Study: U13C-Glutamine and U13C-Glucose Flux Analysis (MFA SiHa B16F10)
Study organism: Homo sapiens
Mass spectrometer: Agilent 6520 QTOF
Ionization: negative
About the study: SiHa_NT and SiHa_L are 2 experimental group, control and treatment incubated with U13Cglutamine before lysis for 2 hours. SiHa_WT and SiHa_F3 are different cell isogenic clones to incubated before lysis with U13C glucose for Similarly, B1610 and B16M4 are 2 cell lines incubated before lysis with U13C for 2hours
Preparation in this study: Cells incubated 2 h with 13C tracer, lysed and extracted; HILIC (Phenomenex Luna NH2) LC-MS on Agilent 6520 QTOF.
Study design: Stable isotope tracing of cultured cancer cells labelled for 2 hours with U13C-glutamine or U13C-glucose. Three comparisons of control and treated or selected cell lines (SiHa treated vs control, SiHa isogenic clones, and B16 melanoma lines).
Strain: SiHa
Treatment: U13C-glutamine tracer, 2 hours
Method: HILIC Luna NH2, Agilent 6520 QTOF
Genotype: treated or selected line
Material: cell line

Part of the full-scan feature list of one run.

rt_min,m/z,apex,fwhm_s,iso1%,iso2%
27.37,345.117,7.2e3,15,35,-
27.39,255.234,4.4e3,23,-,-
27.41,285.100,2.9e4,20,24,9
27.56,234.923,6.6e3,73,-,-
27.59,283.266,8.8e3,23,-,-
27.71,359.118,5.1e3,23,34,20
27.72,543.101,1.1e4,26,44,27
27.76,465.169,3.2e4,24,34,15
27.77,405.157,1.4e5,23,32,12
27.81,441.133,2.1e4,21,32,47
28.04,286.912,5.7e3,275,-,-
28.09,258.921,9.7e3,355,-,-
28.11,479.176,7.5e3,29,-,-
28.12,440.873,4.2e3,346,-,-
28.14,285.048,3.5e3,255,-,-
28.17,480.179,3.3e3,27,-,-
28.19,476.841,6.3e3,202,-,-
28.22,263.006,1.5e4,267,-,-
28.29,456.832,8.4e3,181,39,-
28.61,409.245,7.5e3,49,-,-
28.61,518.849,3.9e3,247,-,-
28.62,331.268,3.1e4,50,26,-
28.62,318.889,3.6e3,230,-,-
28.64,391.289,3.2e4,48,28,8
28.64,210.927,3.6e3,56,-,-
28.67,635.208,4.8e3,32,-,-
28.72,599.232,2.0e4,38,50,23
29.07,744.554,3.6e3,97,-,-
29.17,285.100,3.9e3,11,-,-
29.64,389.309,2.3e4,64,-,-
29.67,329.288,7.7e3,68,-,-
29.74,289.059,4.4e3,296,23,-
29.76,390.312,6.6e3,67,-,-
30.19,793.309,3.3e3,66,-,-
30.21,247.043,3.4e3,12,-,-
30.74,356.995,4.4e3,324,-,-
31.22,210.928,3.6e3,265,-,-
31.42,176.045,5.7e3,389,-,-
31.47,248.973,5.5e3,383,-,-
31.71,208.935,6.4e3,345,-,-
